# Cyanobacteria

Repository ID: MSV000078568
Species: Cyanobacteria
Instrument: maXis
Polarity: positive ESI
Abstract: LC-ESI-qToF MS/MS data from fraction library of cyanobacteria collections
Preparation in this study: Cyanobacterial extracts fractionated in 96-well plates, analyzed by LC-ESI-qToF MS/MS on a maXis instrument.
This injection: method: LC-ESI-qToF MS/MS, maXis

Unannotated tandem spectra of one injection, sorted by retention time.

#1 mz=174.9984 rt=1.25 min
54.0493 [7.0]
89.9794 [8.3]
97.9921 [36.2]
100.0742 [6.9]
103.0242 [7.8]
106.9454 [6.6]
106.9986 [50.9]
107.9977 [7.6]
108.8702 [5.6]
110.9944 [8.5]
116.0032 [100.0]
116.9735 [7.1]
117.0012 [20.7]
118.0004 [12.3]
122.9895 [6.9]
125.0085 [16.4]
129.9870 [9.2]
130.0446 [9.1]
132.0041 [6.4]
136.9996 [38.9]
137.8970 [7.7]
137.9983 [17.1]
138.9473 [12.0]
140.0084 [7.3]
142.0647 [7.6]
146.0045 [46.7]
147.0058 [9.4]
148.0086 [8.1]
150.0105 [6.0]
154.9588 [6.6]
155.0392 [7.7]
156.9617 [11.9]
158.9535 [6.6]
173.0833 [6.0]

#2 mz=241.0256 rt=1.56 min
115.9767 [6.4]
116.9324 [8.0]
131.0820 [4.8]
134.9358 [7.5]
138.9978 [5.9]
161.0515 [7.1]
162.9310 [5.1]
162.9721 [100.0]
163.9714 [4.7]
164.9700 [6.0]
165.1308 [5.6]
165.9938 [5.6]
166.9902 [5.1]
171.8655 [6.1]
179.9715 [7.1]
180.9828 [26.5]
183.9609 [7.2]
191.1012 [5.1]
192.7970 [7.3]
195.1058 [10.8]
197.0203 [6.1]
197.9741 [5.3]
198.9919 [10.7]
209.9937 [5.2]
213.1026 [5.1]
214.9660 [5.9]
239.1161 [4.9]

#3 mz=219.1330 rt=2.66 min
88.0327 [45.1]
90.0233 [45.1]
122.9902 [39.0]
133.0128 [43.4]
134.1675 [48.7]
134.9363 [49.6]
134.9595 [62.0]
139.0523 [40.7]
140.9929 [71.7]
145.1013 [49.6]
146.0017 [41.6]
150.9502 [62.9]
153.0356 [42.5]
156.1149 [46.9]
158.0430 [47.8]
164.0379 [65.5]
165.0470 [39.0]
168.0573 [46.9]
173.1313 [39.8]
177.9434 [38.1]
178.0603 [100.0]
178.9414 [54.9]
181.0391 [42.5]
183.0480 [64.6]
184.0642 [39.8]
192.0441 [44.3]
197.0491 [49.6]
198.9518 [45.1]
200.9938 [42.5]
217.1056 [83.2]

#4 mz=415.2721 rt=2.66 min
77.9125 [9.3]
133.1000 [6.2]
145.1037 [6.7]
153.0294 [7.7]
209.1132 [5.9]
211.9545 [5.6]
214.9902 [6.0]
215.1041 [5.8]
219.0971 [100.0]
219.1481 [6.2]
220.0993 [11.4]
221.1070 [8.4]
222.0808 [7.0]
223.0892 [6.5]
225.0576 [5.6]
225.1012 [5.8]
236.9462 [6.9]
237.1069 [14.1]
243.1688 [6.2]
250.1137 [6.2]
257.9806 [6.2]
276.0137 [7.6]
283.8387 [5.9]
287.0937 [6.6]
306.0447 [6.3]
319.0824 [6.5]
320.9674 [6.2]
334.0774 [7.9]
334.9365 [6.9]
336.0191 [6.2]
337.0670 [6.5]
339.0760 [6.0]
353.0779 [5.8]
392.0836 [6.7]
413.1324 [6.2]
413.1917 [7.2]

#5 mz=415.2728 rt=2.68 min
157.0165 [4.3]
211.0660 [4.5]
219.0987 [100.0]
220.1006 [18.3]
221.0439 [4.6]
221.1137 [13.5]
237.1049 [7.9]
238.1141 [5.8]
252.0660 [4.2]
266.1479 [4.0]
279.1042 [4.1]
285.0775 [4.0]
382.0252 [4.2]
399.1920 [4.0]

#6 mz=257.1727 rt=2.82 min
133.1002 [5.0]
135.1160 [4.9]
162.1022 [5.0]
216.0913 [8.9]
219.0976 [100.0]
225.0942 [7.3]
234.0983 [4.1]
237.1099 [10.8]
255.1185 [10.5]

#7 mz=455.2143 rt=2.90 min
105.0672 [40.1]
135.0798 [46.2]
159.0732 [60.5]
163.0710 [58.5]
163.1147 [43.5]
189.0443 [66.7]
193.0744 [42.2]
196.1033 [38.1]
219.0957 [44.2]
239.1219 [48.3]
241.0997 [37.4]
247.1277 [100.0]
248.1371 [65.3]
249.0669 [48.3]
254.1019 [40.8]
258.1135 [44.2]
259.0655 [44.2]
261.1103 [60.5]
263.0783 [51.0]
270.1270 [57.8]
313.0727 [39.4]
318.1259 [47.6]
329.1126 [49.0]
347.1223 [39.4]
353.1286 [44.9]
355.1342 [38.8]
375.1798 [50.3]
377.0313 [55.1]
379.1769 [40.1]
405.1445 [38.8]
409.0949 [40.1]
416.1992 [39.4]
437.1275 [53.0]
447.7301 [38.8]
453.2112 [62.6]
453.2415 [46.2]

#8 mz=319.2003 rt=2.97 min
97.0635 [11.8]
135.0761 [11.5]
147.1137 [15.3]
148.0386 [9.7]
165.0591 [13.1]
165.0908 [9.8]
173.1307 [12.9]
177.0854 [11.9]
179.0669 [19.8]
183.0507 [11.5]
187.1028 [8.5]
193.1022 [8.5]
197.0885 [9.1]
215.1032 [10.0]
230.0846 [9.2]
232.1002 [14.1]
234.1261 [8.3]
240.9902 [15.0]
242.1605 [8.8]
254.1084 [9.5]
255.1056 [8.2]
258.9921 [15.5]
259.1650 [10.3]
261.1539 [8.3]
271.0913 [35.1]
272.1033 [11.3]
273.1064 [8.9]
283.1706 [11.5]
285.1449 [8.3]
285.9016 [9.1]
287.1211 [11.3]
288.3466 [8.0]
299.1212 [8.5]
301.1408 [10.3]
301.1776 [11.5]
317.1335 [100.0]

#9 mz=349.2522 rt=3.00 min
105.0711 [16.2]
109.1006 [7.6]
117.0733 [7.6]
122.0584 [7.8]
131.0849 [18.9]
139.0853 [7.9]
144.1416 [8.4]
165.0464 [12.8]
165.0881 [13.1]
169.9150 [8.2]
171.1339 [7.9]
179.0684 [9.3]
181.0152 [7.8]
185.1294 [8.4]
191.0334 [11.3]
193.0736 [7.6]
200.0246 [8.2]
235.1485 [8.1]
237.0812 [9.8]
239.1819 [9.2]
239.2096 [7.6]
240.0858 [12.4]
249.1360 [12.2]
254.1019 [9.3]
271.0437 [8.2]
273.1398 [13.6]
283.1050 [11.8]
286.1302 [8.9]
301.2349 [8.1]
307.1139 [7.9]
309.1074 [8.4]
313.1960 [8.1]
329.1719 [11.0]
331.1843 [12.2]
347.1451 [15.9]
347.1816 [100.0]

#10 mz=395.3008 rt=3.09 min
111.0790 [15.6]
122.9881 [13.7]
127.0380 [15.3]
143.0804 [14.5]
149.0938 [14.5]
159.0858 [14.2]
161.0675 [15.3]
165.0473 [13.4]
167.8434 [13.9]
169.0083 [15.0]
195.0986 [13.1]
208.0842 [15.0]
209.1161 [13.1]
216.0775 [14.5]
231.0314 [14.5]
238.0968 [16.7]
253.1587 [14.2]
258.0416 [14.8]
260.0244 [14.5]
265.0938 [15.9]
266.0993 [14.2]
275.1284 [14.8]
276.0207 [14.2]
279.0740 [14.2]
293.1280 [19.1]
295.1436 [14.8]
305.1649 [13.9]
319.1180 [16.7]
335.1137 [18.9]
356.1383 [13.4]
357.2008 [16.1]
359.6758 [16.4]
370.6706 [14.2]
393.1055 [16.1]
393.1694 [24.6]
393.2207 [100.0]

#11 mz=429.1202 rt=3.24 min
108.8770 [41.9]
123.0145 [41.0]
126.0215 [41.9]
131.0833 [48.7]
163.0334 [48.7]
165.0455 [100.0]
175.0325 [41.9]
175.1170 [43.6]
179.0710 [44.4]
193.9908 [42.8]
203.0647 [47.9]
203.1079 [41.0]
224.1229 [41.9]
233.1506 [41.0]
239.0803 [47.0]
243.1348 [41.0]
249.1485 [71.8]
251.1726 [41.0]
253.1478 [46.2]
266.1511 [41.9]
285.1816 [51.3]
311.1213 [43.6]
311.1458 [41.9]
330.0918 [46.2]
331.1426 [46.2]
335.1224 [41.9]
343.1489 [88.1]
345.0983 [47.9]
367.1898 [43.6]
395.2072 [47.0]
414.2363 [47.0]
415.1807 [71.8]
426.1692 [52.2]
427.0356 [68.4]
427.2259 [47.0]
427.2716 [44.4]

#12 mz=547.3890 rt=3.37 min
284.1396 [4.3]
285.1446 [100.0]
286.1473 [24.9]
287.1568 [13.7]

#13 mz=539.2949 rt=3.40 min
99.0777 [66.2]
117.0707 [66.2]
124.9870 [62.3]
136.0786 [58.4]
144.0986 [55.8]
157.1043 [68.8]
181.1008 [62.3]
188.9430 [71.4]
190.1624 [64.9]
214.9087 [58.4]
218.1565 [57.2]
226.1237 [72.7]
229.1655 [55.8]
231.1704 [71.4]
233.1749 [88.3]
274.1489 [62.3]
285.1450 [64.9]
288.1638 [68.8]
309.1341 [68.8]
310.0551 [70.1]
325.8676 [57.2]
327.1982 [68.8]
341.1243 [100.0]
341.1794 [70.1]
357.0947 [96.1]
361.2172 [59.8]
377.2245 [72.7]
386.1988 [57.2]
396.0425 [57.2]
408.1063 [58.4]
428.4773 [63.6]
439.1887 [59.8]
443.2019 [64.9]
480.9881 [68.8]
537.2067 [61.0]
537.3438 [58.4]

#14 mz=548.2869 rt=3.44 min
283.1277 [4.3]
285.1450 [100.0]
286.1477 [15.6]
287.1594 [23.2]

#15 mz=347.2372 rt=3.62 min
133.0309 [38.2]
135.1257 [41.5]
143.0870 [36.6]
157.1008 [38.2]
161.0998 [49.6]
183.1200 [35.8]
187.0323 [35.8]
187.1467 [47.2]
188.0162 [43.9]
189.0848 [43.1]
193.0932 [38.2]
194.1594 [35.8]
203.0584 [40.7]
205.0371 [46.3]
222.1513 [51.2]
224.1134 [39.0]
225.1634 [36.6]
247.1382 [38.2]
257.0378 [36.6]
272.9763 [36.6]
280.1617 [37.4]
283.0961 [37.4]
286.2203 [41.5]
299.1648 [38.2]
300.8473 [45.5]
301.1114 [53.7]
305.1386 [56.1]
323.1097 [41.5]
323.1490 [36.6]
324.1552 [56.1]
329.1072 [46.3]
329.2344 [41.5]
340.6750 [36.6]
345.1182 [43.9]
345.1649 [100.0]
345.1999 [73.2]

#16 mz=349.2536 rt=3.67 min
121.0980 [9.5]
133.0584 [9.0]
133.0974 [9.7]
135.0764 [9.1]
145.1225 [9.0]
153.0586 [9.1]
157.0185 [9.0]
171.0839 [9.1]
177.0865 [8.8]
178.9986 [9.5]
182.0765 [10.9]
206.1300 [9.1]
213.0594 [9.0]
227.1405 [14.2]
237.1111 [9.7]
241.1304 [9.5]
243.1744 [13.0]
257.0984 [8.8]
261.1394 [10.0]
275.1937 [9.0]
277.0920 [10.4]
281.0952 [10.2]
285.1147 [24.4]
301.1026 [19.7]
303.1223 [30.2]
303.1639 [9.0]
305.1381 [18.5]
307.1295 [12.1]
317.0849 [9.7]
327.1459 [13.2]
330.1760 [9.0]
331.1873 [9.7]
333.1242 [11.8]
336.1314 [9.1]
347.1152 [13.7]
347.1815 [100.0]

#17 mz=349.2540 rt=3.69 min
91.0551 [23.1]
107.0877 [20.0]
131.0867 [34.7]
133.1685 [19.6]
134.0910 [19.1]
142.0768 [20.0]
168.0928 [20.4]
187.1084 [19.6]
189.1639 [19.1]
198.1059 [27.6]
201.0855 [23.6]
211.0854 [21.8]
219.1297 [21.3]
221.1258 [23.6]
225.1131 [21.8]
229.1465 [20.0]
251.1211 [22.2]
257.0686 [23.1]
257.1013 [20.0]
273.1437 [23.1]
273.1963 [24.0]
278.1330 [25.3]
285.1436 [36.4]
293.0176 [35.6]
294.1292 [22.7]
301.2337 [20.0]
303.1277 [41.8]
303.1591 [27.1]
305.1427 [20.4]
308.9894 [26.2]
313.1137 [20.9]
319.1095 [20.0]
325.1338 [24.9]
329.1727 [25.8]
333.2148 [19.6]
347.1793 [100.0]

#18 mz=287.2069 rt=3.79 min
271.1633 [4.3]
285.1452 [100.0]

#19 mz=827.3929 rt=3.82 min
103.0729 [7.1]
157.1033 [7.8]
161.1275 [6.5]
162.0965 [8.6]
175.0794 [7.0]
184.9099 [6.5]
229.1286 [7.3]
285.1370 [8.4]
288.0616 [6.7]
293.1462 [7.3]
303.1402 [7.4]
325.1914 [6.7]
334.2961 [7.3]
335.1141 [6.7]
376.1302 [7.3]
393.1158 [8.3]
394.3202 [7.1]
403.1706 [6.8]
411.1138 [7.0]
413.0556 [29.7]
414.0671 [6.8]
433.2298 [11.2]
435.2128 [13.8]
435.9026 [6.8]
436.2211 [9.0]
436.7590 [7.0]
437.1911 [100.0]
438.1955 [41.9]
439.1953 [20.2]
441.1247 [9.6]
450.1238 [7.6]
464.6590 [6.8]
487.1826 [7.0]
519.2292 [8.4]
549.1953 [7.4]
749.3281 [6.5]

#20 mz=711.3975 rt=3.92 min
125.0958 [21.7]
165.0085 [23.5]
201.0473 [23.0]
214.0194 [22.6]
219.8261 [21.7]
243.0724 [21.7]
245.1544 [46.1]
265.0576 [23.0]
293.1580 [25.4]
301.1170 [23.5]
303.1204 [21.7]
307.1249 [23.5]
317.1917 [21.2]
319.1833 [22.6]
323.1813 [28.1]
325.1732 [21.7]
327.0249 [21.7]
331.1987 [25.8]
339.1636 [22.1]
341.1111 [24.0]
342.1195 [36.0]
367.1377 [24.4]
389.0822 [21.2]
393.1441 [35.5]
399.2168 [21.2]
401.2278 [21.7]
413.0559 [100.0]
414.0459 [30.9]
429.0989 [24.0]
438.1043 [24.0]
445.1978 [24.0]
516.2114 [21.2]
691.3424 [30.4]
697.2486 [44.7]
701.3260 [22.6]
707.1886 [21.7]

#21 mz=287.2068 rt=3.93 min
58.0329 [10.8]
59.9621 [13.5]
134.9754 [10.0]
147.1091 [9.8]
153.0661 [9.6]
155.0745 [11.0]
156.0849 [9.6]
159.0477 [11.8]
161.0545 [12.0]
162.9747 [12.5]
166.9032 [12.2]
170.1041 [12.0]
173.1285 [12.5]
174.9901 [9.6]
176.0765 [11.0]
194.1124 [14.7]
197.1019 [11.8]
199.1469 [9.3]
203.1040 [11.8]
204.0354 [13.2]
207.1201 [9.6]
208.1698 [11.5]
209.1184 [11.0]
209.1558 [9.3]
229.1609 [14.5]
233.1168 [9.6]
237.1328 [9.8]
244.8847 [9.3]
245.1542 [9.3]
245.2305 [9.1]
248.1752 [12.0]
253.1474 [9.3]
267.1223 [11.8]
277.0725 [10.0]
285.1421 [100.0]
285.2820 [16.4]

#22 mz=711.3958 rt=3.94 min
138.0752 [43.9]
220.9783 [39.8]
245.1695 [46.3]
254.1172 [46.3]
258.1401 [38.2]
259.1099 [48.0]
263.0976 [42.3]
285.1408 [38.2]
293.1443 [38.2]
319.1014 [37.4]
319.1278 [37.4]
320.1511 [38.2]
321.2667 [47.1]
322.1782 [39.0]
325.1263 [56.9]
326.1328 [47.1]
339.1423 [43.1]
339.2148 [41.5]
340.0915 [38.2]
341.1236 [71.5]
366.1849 [39.0]
367.1338 [38.2]
378.6515 [46.3]
393.1503 [56.1]
394.2062 [43.1]
413.0534 [100.0]
422.9084 [49.6]
443.1843 [37.4]
498.1651 [39.8]
539.2280 [49.6]
540.2267 [36.6]
546.1547 [41.5]
569.7386 [40.6]
695.2471 [59.4]
696.2227 [38.2]
709.1109 [39.8]

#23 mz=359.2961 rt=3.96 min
109.1033 [39.3]
117.0684 [42.6]
123.0805 [41.8]
129.0668 [37.7]
159.0475 [34.4]
163.0458 [35.3]
168.0235 [41.8]
168.0726 [34.4]
173.1311 [45.1]
181.0972 [46.7]
181.1674 [45.9]
185.1429 [37.7]
187.1550 [34.4]
188.0819 [46.7]
188.1010 [41.8]
193.0989 [34.4]
209.1299 [37.7]
211.7659 [40.2]
216.1032 [34.4]
219.2363 [38.5]
220.9369 [37.7]
230.0970 [39.3]
236.8847 [41.0]
258.8504 [42.6]
261.1446 [36.9]
266.1311 [45.9]
281.0888 [34.4]
283.0542 [39.3]
287.0562 [43.4]
321.1353 [50.8]
321.1846 [34.4]
330.1996 [43.4]
336.1245 [41.8]
336.1683 [51.7]
349.1617 [38.5]
357.2023 [100.0]

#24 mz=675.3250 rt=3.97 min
261.0838 [4.2]
268.0632 [4.1]
268.1251 [5.0]
283.1288 [6.4]
285.1439 [45.6]
286.1503 [10.3]
287.1607 [9.8]
297.0844 [6.8]
300.7647 [4.2]
389.1095 [4.7]
411.0414 [20.5]
412.0401 [6.3]
413.0569 [100.0]
414.0594 [16.2]
415.0619 [4.4]

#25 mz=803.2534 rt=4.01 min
283.1292 [4.6]
411.0409 [40.9]
412.0434 [12.2]
413.0574 [100.0]
414.0609 [21.0]
415.0727 [4.5]

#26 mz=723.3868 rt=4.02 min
285.1439 [9.3]
331.1921 [9.0]
332.1892 [7.6]
333.2023 [66.4]
334.2052 [16.9]
411.0413 [17.7]
413.0582 [100.0]
414.0604 [16.0]
415.0726 [9.9]

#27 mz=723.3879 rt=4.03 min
285.1431 [7.8]
331.1838 [4.7]
333.2021 [52.5]
334.2051 [13.5]
411.0417 [11.9]
412.0457 [7.1]
413.0583 [100.0]
414.0628 [25.4]

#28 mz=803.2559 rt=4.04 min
285.1475 [4.6]
286.1353 [4.2]
320.8610 [4.9]
411.0435 [20.8]
412.0410 [5.5]
413.0570 [100.0]
414.0634 [14.1]
415.0630 [10.7]
481.7046 [4.1]

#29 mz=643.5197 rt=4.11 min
331.1868 [11.8]
332.1941 [4.4]
333.2018 [100.0]
334.2060 [21.7]
335.2072 [5.4]
379.2405 [4.0]

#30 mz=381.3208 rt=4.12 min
95.0465 [13.0]
135.1144 [9.9]
137.0950 [11.0]
137.9749 [9.9]
147.0811 [12.8]
179.1029 [11.0]
187.1120 [10.8]
194.0795 [10.3]
197.0743 [10.3]
211.1151 [10.3]
212.0473 [15.6]
219.1099 [13.0]
229.1143 [11.2]
245.1460 [10.3]
246.0606 [10.8]
255.1689 [10.1]
259.1487 [13.6]
260.0562 [10.1]
262.1788 [11.2]
267.1227 [10.1]
271.2009 [10.1]
300.1994 [9.9]
303.1573 [10.1]
305.1655 [11.4]
315.1745 [12.1]
316.1862 [11.9]
317.7134 [10.8]
319.1431 [10.8]
341.1830 [10.3]
343.1262 [21.3]
343.1636 [9.9]
355.9898 [11.9]
361.2625 [11.9]
378.8535 [11.2]
379.2436 [100.0]
379.2992 [11.4]

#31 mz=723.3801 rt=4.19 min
158.1012 [6.9]
189.0092 [5.2]
194.8405 [5.1]
276.9612 [4.9]
283.1828 [4.8]
285.1466 [5.0]
302.1034 [4.7]
315.1900 [4.9]
317.1115 [5.0]
325.7535 [4.8]
331.1881 [15.2]
331.8488 [5.6]
332.1534 [4.9]
332.1971 [4.7]
333.2032 [100.0]
334.2093 [15.7]
335.1633 [4.8]
335.2145 [4.8]
341.1693 [4.8]
341.9270 [4.8]
359.1840 [4.8]
411.0448 [8.4]
413.0552 [21.7]
414.0661 [8.4]
415.0659 [7.0]
416.4481 [4.8]
425.1152 [5.8]
432.1736 [6.0]
432.2025 [5.0]
459.2038 [5.0]
513.2003 [5.4]
583.2166 [5.8]
592.0502 [5.2]
707.7476 [4.9]
716.2285 [5.6]
719.3050 [4.9]

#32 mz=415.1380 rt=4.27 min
131.0897 [5.6]
133.0638 [12.9]
135.0383 [6.0]
147.0765 [4.8]
151.0077 [5.1]
161.0954 [4.8]
166.0948 [6.0]
177.1642 [4.8]
185.1300 [12.3]
187.0732 [10.7]
187.1638 [6.0]
188.0389 [5.6]
190.1078 [6.3]
202.9572 [5.6]
214.0900 [4.9]
215.0958 [5.3]
221.1300 [5.2]
241.1302 [5.7]
246.1610 [9.7]
246.7359 [5.1]
258.9602 [6.1]
265.0779 [6.2]
282.1452 [5.2]
286.1451 [11.7]
287.1596 [34.1]
287.2191 [5.2]
288.1632 [8.6]
298.1861 [5.3]
316.2257 [5.9]
338.1245 [5.2]
356.9749 [6.0]
374.0428 [6.1]
375.9313 [5.2]
377.2321 [6.7]
413.0569 [100.0]
413.2663 [7.6]

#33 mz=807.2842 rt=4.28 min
147.1151 [4.4]
191.0997 [4.9]
219.1368 [4.3]
222.8499 [5.3]
241.1284 [4.4]
245.0973 [4.1]
269.1470 [4.9]
278.1279 [5.3]
286.1501 [4.5]
287.1588 [20.0]
288.1339 [4.6]
299.0803 [4.1]
323.1361 [4.2]
323.8592 [4.7]
359.1856 [4.1]
377.2174 [4.4]
379.1060 [4.3]
411.0399 [6.8]
413.0555 [41.5]
413.1562 [4.1]
413.9454 [4.1]
414.0592 [15.7]
415.0725 [100.0]
415.1512 [7.0]
416.0749 [32.1]
417.0749 [4.6]
417.1667 [5.1]
418.0900 [4.9]
422.1162 [4.4]
510.9388 [4.7]
545.0269 [4.4]
561.0473 [6.6]
608.8154 [4.4]
665.2680 [4.5]
723.6181 [4.7]
762.7333 [4.6]

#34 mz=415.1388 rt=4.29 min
133.0621 [16.7]
173.1580 [4.5]
187.0688 [5.9]
217.0808 [4.2]
247.1674 [4.3]
274.1933 [5.7]
281.1371 [4.6]
285.1480 [16.0]
286.1579 [4.7]
287.1599 [42.0]
288.1656 [13.2]
339.1673 [4.5]
413.0565 [100.0]
413.2520 [5.1]

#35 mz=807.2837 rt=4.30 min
287.1583 [10.5]
413.0561 [40.3]
414.0580 [7.1]
415.0727 [100.0]
416.0763 [18.7]
421.2174 [4.4]

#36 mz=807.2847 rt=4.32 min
187.0718 [4.5]
287.1605 [8.4]
413.0582 [26.8]
414.0616 [6.2]
415.0730 [100.0]
416.0758 [19.5]

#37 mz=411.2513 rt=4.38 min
119.1062 [30.3]
150.8320 [26.9]
161.0932 [21.9]
168.0450 [24.4]
173.1372 [20.9]
175.1069 [22.4]
181.1577 [41.3]
200.9380 [36.8]
201.1696 [23.9]
226.0855 [21.4]
233.1909 [39.8]
245.1507 [25.4]
247.1710 [20.9]
248.1886 [27.9]
251.1324 [20.4]
254.1186 [28.4]
265.1917 [21.9]
270.1671 [30.3]
271.1232 [26.4]
285.1446 [21.9]
286.1615 [24.4]
287.1671 [33.8]
288.1724 [22.9]
315.1610 [60.2]
319.1020 [21.4]
329.1714 [20.4]
331.1916 [27.4]
333.1690 [100.0]
343.2459 [23.4]
344.3345 [22.4]
352.1039 [22.4]
352.1935 [25.4]
353.1989 [22.9]
359.1334 [28.4]
375.0835 [20.4]
377.2025 [20.9]

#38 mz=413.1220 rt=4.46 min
99.0523 [27.1]
99.0800 [26.6]
107.0865 [28.2]
117.0798 [35.6]
135.0385 [91.6]
145.0943 [26.0]
159.1164 [26.6]
173.0937 [27.7]
181.0520 [27.1]
183.0512 [36.2]
185.0898 [26.0]
195.1131 [33.9]
217.0819 [26.6]
229.1273 [33.3]
235.0669 [32.2]
244.0117 [28.2]
245.1493 [100.0]
246.1546 [51.4]
254.0426 [29.9]
278.2215 [29.4]
281.1405 [29.4]
285.1442 [53.7]
287.1615 [46.9]
293.1016 [26.0]
295.8338 [36.7]
319.1255 [30.5]
333.1698 [65.5]
334.1802 [27.1]
352.1937 [32.8]
371.2008 [28.2]
373.0646 [38.4]
378.2472 [27.1]
391.1756 [31.1]
399.0997 [31.1]
411.0385 [26.6]
411.2365 [38.4]

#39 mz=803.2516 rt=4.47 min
283.9942 [6.2]
287.1586 [14.3]
289.1659 [4.9]
302.9137 [5.7]
315.1550 [5.6]
341.2101 [6.8]
349.1674 [4.9]
358.0520 [6.2]
370.1508 [5.1]
371.0742 [4.9]
373.1474 [5.2]
401.2137 [4.9]
409.2370 [8.4]
410.2496 [6.5]
411.0435 [10.1]
411.0764 [5.2]
413.0580 [80.6]
413.1733 [4.8]
413.2652 [7.0]
414.0585 [24.7]
415.0722 [100.0]
415.2878 [5.4]
416.0779 [27.3]
417.0825 [4.8]
418.1032 [6.8]
418.2782 [4.9]
419.2108 [4.9]
433.1841 [4.8]
448.8063 [5.1]
469.2038 [6.2]
483.1399 [4.9]
499.0880 [6.8]
549.1946 [5.2]
723.2291 [5.6]
795.2119 [5.1]
801.4073 [5.8]

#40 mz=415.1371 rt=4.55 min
109.1017 [13.1]
119.0432 [15.6]
165.0654 [14.9]
167.0608 [15.9]
187.0633 [13.4]
199.0298 [15.2]
235.0950 [13.4]
249.0926 [14.9]
272.0774 [14.0]
281.1567 [15.6]
283.0889 [13.4]
286.1376 [14.9]
287.1629 [31.1]
288.1594 [22.6]
289.1756 [16.2]
316.8882 [13.4]
317.1397 [16.5]
321.1753 [14.6]
325.0712 [16.8]
329.1306 [14.0]
335.2180 [13.4]
336.8909 [17.1]
337.1826 [14.0]
339.1870 [14.0]
344.9217 [18.3]
354.8725 [13.7]
367.1429 [14.0]
373.0930 [13.7]
377.1751 [15.6]
383.1199 [13.4]
385.1014 [17.1]
391.2222 [18.0]
411.8509 [13.7]
413.0576 [100.0]
413.1997 [55.2]
413.2678 [16.2]
